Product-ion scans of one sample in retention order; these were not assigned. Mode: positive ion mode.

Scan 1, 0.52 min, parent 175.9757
strong (>30%): 58.9868 67.9922 101.0022
medium (5-30%): 59.9846 60.9833 72.9895 76.9960 97.9941 102.0065 102.9509 104.9578 106.9977 120.9885 123.9767

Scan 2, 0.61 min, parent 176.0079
strong (>30%): 58.9870 101.0022
medium (5-30%): 62.9906 67.9914 72.9886 76.9971 97.9940 100.0053 102.9505 106.9997 118.9448 124.9637 138.9978
weak (<5%): 140.0104

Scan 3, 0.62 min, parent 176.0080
strong (>30%): 58.9866 101.0019
medium (5-30%): 60.9821 62.9899 67.9896 72.9893 79.0197 90.9813 97.9935 106.9983 124.9632 138.9970
weak (<5%): 102.9483 114.9192

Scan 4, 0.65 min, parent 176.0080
strong (>30%): 58.9868 101.0023
medium (5-30%): 60.9825 67.9934 72.9894 76.9966 102.9997 106.9998 120.9872
weak (<5%): 81.9927 83.0812 122.9670 124.9647 140.0123

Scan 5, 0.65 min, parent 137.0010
strong (>30%): 63.9972 79.0202
medium (5-30%): 58.9868 61.0122 90.9996 104.9571 106.9883 120.9902
weak (<5%): 124.9614

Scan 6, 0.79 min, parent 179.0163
strong (>30%): 101.0022
medium (5-30%): 58.9863 62.0166 72.9887 97.9941 102.9281 106.9994 116.9060 134.9184
weak (<5%): 90.9814 122.9892 124.9634 138.9964 150.9478

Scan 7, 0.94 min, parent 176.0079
strong (>30%): 101.0026
medium (5-30%): 58.9876 67.9923 72.9915 97.9987 107.0008 157.0197
weak (<5%): 102.1284 132.0810 147.1018

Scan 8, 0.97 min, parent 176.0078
strong (>30%): 58.9862 101.0022
medium (5-30%): 60.9842 72.9896 102.9514 106.9988 124.9812 138.9992
weak (<5%): 73.9904

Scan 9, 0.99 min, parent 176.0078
strong (>30%): 97.9934 101.0024
medium (5-30%): 58.9864 67.9930 106.9988 110.0075 137.0010
weak (<5%): 59.9843 102.0036 102.9530 115.0010 117.0046 139.0016 140.9944

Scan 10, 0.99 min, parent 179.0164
strong (>30%): 101.0021
medium (5-30%): 58.9879 97.9917 102.9974 134.9167
weak (<5%): 72.9923 77.9945 88.9131 107.9962 116.9056 120.9861 132.9215 138.9982 149.9430

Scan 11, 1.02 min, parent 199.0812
strong (>30%): 65.0040 79.0198 102.9510 121.0673
medium (5-30%): 58.9848 67.9951 123.0623 142.0706 165.9410 180.9643
weak (<5%): 104.9456 149.9644

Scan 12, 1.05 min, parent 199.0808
strong (>30%): 65.0049 79.0203 121.0676
medium (5-30%): 62.0173 102.9511 180.9679
weak (<5%): 57.0659 152.0439

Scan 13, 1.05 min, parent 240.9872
strong (>30%): 121.0669 162.9731
medium (5-30%): 84.9583 123.0032 143.9917 150.9498 159.0237 161.0346 161.9395 165.0093 168.0305 174.9471 184.9585 196.9353

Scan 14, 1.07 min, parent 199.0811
strong (>30%): 65.0043 79.0197 121.0676
medium (5-30%): 87.9288 102.9504 169.0743
weak (<5%): 58.0716 76.0253 115.0576 129.0126 135.8875 151.9079 197.0694

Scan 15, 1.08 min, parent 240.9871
strong (>30%): 121.0668 162.9721 166.0113
medium (5-30%): 65.0061 84.9591 120.0142 122.0681 142.1204 150.9503 160.0204 166.9936 182.9606 186.9520 196.9362

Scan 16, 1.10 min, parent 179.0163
strong (>30%): 58.9867 101.0023
medium (5-30%): 72.9361 97.9942 102.9501 116.9066 134.9189
weak (<5%): 65.9799 103.8995 124.9629 149.9495

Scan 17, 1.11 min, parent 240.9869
strong (>30%): 121.0664 162.9740
medium (5-30%): 122.0690 123.0629 143.1292 144.9891 150.9505 158.0272 159.0254 161.0329 166.0099 167.0073 180.9648 196.9375

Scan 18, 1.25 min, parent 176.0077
strong (>30%): 97.9936 101.0022
medium (5-30%): 58.9867 106.9987 116.0044 137.0011
weak (<5%): 67.9920 72.9900 76.9964 90.9821 102.0068 124.9642 140.0091 146.0042

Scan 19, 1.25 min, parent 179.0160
strong (>30%): 101.0024
medium (5-30%): 58.9869 90.9793 102.9996 116.9082 134.9189
weak (<5%): 62.9882 68.9904 97.9967 124.9655 149.9390 163.9597

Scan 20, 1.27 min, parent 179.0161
strong (>30%): 101.0024
medium (5-30%): 58.9866 72.9894 102.0045 102.9508 116.9081 134.9207
weak (<5%): 64.9725 80.0627 86.0019 105.9805 118.9858 131.9144 132.9364

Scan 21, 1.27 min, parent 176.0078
strong (>30%): 97.9938 101.0024 106.9991
medium (5-30%): 58.9866 67.9921 109.0095 116.0048 137.0006 146.0053
weak (<5%): 82.9711 91.9784 103.0043 121.0671

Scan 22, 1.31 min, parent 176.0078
strong (>30%): 58.9858 101.0021
medium (5-30%): 72.9889 102.9287 118.9444 122.9876 138.9989 150.9513

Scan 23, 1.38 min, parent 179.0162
strong (>30%): 101.0022
medium (5-30%): 58.9860 67.9912 70.9569 72.9893 86.0038 88.9160 97.9934 116.9100 122.9665 134.9216 144.9124
weak (<5%): 56.9410 119.9790

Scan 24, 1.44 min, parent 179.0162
strong (>30%): 101.0028
medium (5-30%): 58.9860 67.9899 102.9976 106.9892 116.9076 147.9493
weak (<5%): 72.9366 89.9783 102.0059 104.0688 119.9306 149.9437 159.0088

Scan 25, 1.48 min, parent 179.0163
strong (>30%): 101.0017
medium (5-30%): 58.9863 72.9377 97.9939 102.9491 116.9072 134.9203
weak (<5%): 67.9924 70.9592 106.9992 115.0052 122.9850 124.9647 149.9390

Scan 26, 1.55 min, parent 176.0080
strong (>30%): 97.9942 101.0026
medium (5-30%): 58.9871 72.9892 90.9823 98.9919 106.9983 116.0027 137.0006
weak (<5%): 67.9904 100.0045 125.0120 146.0040

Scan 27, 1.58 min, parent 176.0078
strong (>30%): 97.9937 101.0026
medium (5-30%): 58.9863 67.9915 72.9895 106.9991 116.0063 137.0009
weak (<5%): 86.9926 102.9509 134.9188 138.9962 146.0059 150.9536

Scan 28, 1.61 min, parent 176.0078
strong (>30%): 101.0027
medium (5-30%): 58.9865 72.9901 82.9722 90.9815 102.9973 106.9989 116.9332 122.9733
weak (<5%): 127.9615 163.9474

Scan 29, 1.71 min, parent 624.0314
strong (>30%): 622.0285
medium (5-30%): 540.0053
weak (<5%): 393.9691 475.9919 477.9882 558.0155 624.0333

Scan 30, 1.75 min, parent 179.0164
strong (>30%): 101.0031
medium (5-30%): 76.9970 92.9723 97.9659
weak (<5%): 56.9413 114.9122 118.9466 134.9294

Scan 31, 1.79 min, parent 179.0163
strong (>30%): 101.0028
medium (5-30%): 58.9858 72.9892 79.0188 97.9916 98.9856 105.9787 116.9077 134.9179
weak (<5%): 69.9903 147.9527 176.9299

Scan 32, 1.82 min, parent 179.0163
strong (>30%): 101.0025
medium (5-30%): 58.9869 62.9881 67.9912 72.9897 90.9983 116.9089 134.9174 142.9764
weak (<5%): 104.9585 130.0068 168.9558

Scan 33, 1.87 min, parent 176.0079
strong (>30%): 97.9933 101.0022
medium (5-30%): 58.9861 67.9918 72.9905 102.0055 106.9990 116.0037 137.0004
weak (<5%): 82.9685 100.0031 115.0052 134.9174 140.0071

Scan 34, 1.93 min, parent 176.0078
strong (>30%): 97.9935 101.0018
medium (5-30%): 72.9886 91.0533 106.9988 116.0052 137.0016 138.9976
weak (<5%): 58.9872 89.9800 116.9317 134.9183 146.0070 149.9426

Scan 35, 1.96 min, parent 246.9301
strong (>30%): 162.9723 166.9946 168.9164 168.9907
medium (5-30%): 90.9753 97.9951 120.0805 130.9277 145.9308 153.8905 170.9106 171.0989 186.9614 245.0354

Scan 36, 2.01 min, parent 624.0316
strong (>30%): 622.0292
medium (5-30%): 540.0054
weak (<5%): 393.9694 475.9935 477.9880 558.0162 624.0320

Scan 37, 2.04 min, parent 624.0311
strong (>30%): 622.0289
medium (5-30%): 540.0053
weak (<5%): 393.9704 475.9933 477.9878 558.0170 624.0319

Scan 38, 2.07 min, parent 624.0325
strong (>30%): 622.0287
medium (5-30%): 540.0045
weak (<5%): 393.9710 475.9928 477.9892 558.0150 624.0325

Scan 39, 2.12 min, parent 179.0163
strong (>30%): 101.0016
medium (5-30%): 58.9859 72.9888 86.9915 116.9090 134.9211 148.0866
weak (<5%): 132.9217

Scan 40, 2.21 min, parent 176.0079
strong (>30%): 97.9940 101.0023
medium (5-30%): 58.9871 72.9903 106.9995 116.0043 137.0002
weak (<5%): 67.9926 79.0190 86.9934 102.0002 115.0059 138.9960 146.0101

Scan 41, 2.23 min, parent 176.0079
strong (>30%): 58.9861 101.0020
medium (5-30%): 62.9903 67.9918 76.9973 106.9876 116.9093 118.0007 120.9897 121.9508 141.0051 148.0752
weak (<5%): 102.9538

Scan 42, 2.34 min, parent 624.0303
strong (>30%): 622.0288
medium (5-30%): 540.0049
weak (<5%): 393.9703 455.9857 475.9929 477.9882 558.0145 624.0311

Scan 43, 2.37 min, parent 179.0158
strong (>30%): 101.0020
medium (5-30%): 58.9863 72.9911 96.9366 160.1117 167.9538
weak (<5%): 106.9955 114.9174 146.0973

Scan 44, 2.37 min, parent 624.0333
strong (>30%): 622.0288
medium (5-30%): 540.0053
weak (<5%): 393.9700 455.9880 475.9919 477.9893 558.0140 624.0322

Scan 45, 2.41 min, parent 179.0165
strong (>30%): 101.0022
medium (5-30%): 58.9855 72.9905 74.9512 78.9496 90.9562 97.9918 102.9498 107.9913 114.9833 131.0679 137.0022 146.0956 149.9488

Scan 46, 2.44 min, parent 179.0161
strong (>30%): 101.0014
medium (5-30%): 58.9859 72.9897 97.9660 116.9088
weak (<5%): 144.9161 148.0831 161.0960

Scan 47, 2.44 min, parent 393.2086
strong (>30%): 393.2076
medium (5-30%): 80.9479 100.9701 149.0237 154.9430 179.9578 197.0505 203.9550 223.9027 247.1164 294.1610 308.1385 311.1661 333.1540

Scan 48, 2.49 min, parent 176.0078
strong (>30%): 97.9937 101.0021
medium (5-30%): 58.9859 106.9998 116.0041 137.0010
weak (<5%): 59.9832 82.9692 144.0873 146.8959 156.0823 163.8931

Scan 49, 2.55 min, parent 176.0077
strong (>30%): 97.9940 101.0022
medium (5-30%): 58.9863 67.9912 76.9974 106.9990 134.9194 137.0010
weak (<5%): 86.0559 116.0043 124.9638 146.0063 149.9406 174.1279

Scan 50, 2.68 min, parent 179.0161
strong (>30%): 101.0025
medium (5-30%): 58.9863 79.0191 125.9739 134.9168
weak (<5%): 176.1057

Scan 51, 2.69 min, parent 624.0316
strong (>30%): 622.0281
medium (5-30%): 540.0064
weak (<5%): 393.9693 455.9851 475.9937 477.9890 558.0147 624.0325

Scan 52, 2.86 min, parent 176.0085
strong (>30%): 101.0024
medium (5-30%): 76.9973 97.9938 106.9992 136.9990
weak (<5%): 98.9925 116.0032 134.9184 144.9181 151.9389 156.1413 163.0557

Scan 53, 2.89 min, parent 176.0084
strong (>30%): 97.9934 101.0023
medium (5-30%): 72.9907 106.9987 111.0082 116.9768 136.9995 162.1283
weak (<5%): 76.9966 124.9696 139.0096 146.0593 149.9699 156.1375

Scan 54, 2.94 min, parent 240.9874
strong (>30%): 162.9719
medium (5-30%): 84.9581 100.0327 134.9565 151.9894 152.0688 159.0587 161.9659 166.9180 174.9525 176.9904 182.9874 197.1224 231.0368

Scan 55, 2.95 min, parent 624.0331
strong (>30%): 622.0291
medium (5-30%): 540.0054
weak (<5%): 393.9687 455.9850 475.9943 477.9882 558.0161 624.0314

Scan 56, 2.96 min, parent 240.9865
strong (>30%): 162.9736
medium (5-30%): 84.9580 96.0858 101.9452 116.9716 134.9567 135.0445 136.9557 142.1195 149.9660 156.0330 160.1323 166.9908 220.0909

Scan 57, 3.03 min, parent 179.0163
strong (>30%): 101.0024
medium (5-30%): 58.9872 67.9937 106.9419 116.0050 119.9545 150.9645
weak (<5%): 141.9580

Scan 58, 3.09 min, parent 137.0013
strong (>30%): 63.9958 79.0199
medium (5-30%): 60.0422 62.0208 81.0135 121.0883

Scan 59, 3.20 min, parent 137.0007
strong (>30%): 79.0202
medium (5-30%): 62.0191 63.9970 81.0151
weak (<5%): 60.0441

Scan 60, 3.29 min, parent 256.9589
strong (>30%): 134.9548 181.0754 209.0677
medium (5-30%): 81.0347 101.9511 102.9269 105.0707 123.0800 132.9393 140.9922 159.0655 207.0538 237.0651 238.0717

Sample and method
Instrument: impact
Preparation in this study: Cultures extracted with 1:1 ethyl acetate/methanol, dried, resuspended in methanol with glycocholic acid, diluted 10-fold. Bruker Maxis II qTOF, Agilent UPLC, Kinetex C18, 9 min water-acetonitrile gradient with 0.1% formic acid, positive mode data-dependent MS/MS.
Run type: standard
Material: Pseudomonas aeruginosa secondary metabolite standards (PA mix)
Dataset: Porcine Gastric Mucin Impacts Pseudomonas aeruginosa Chemotype
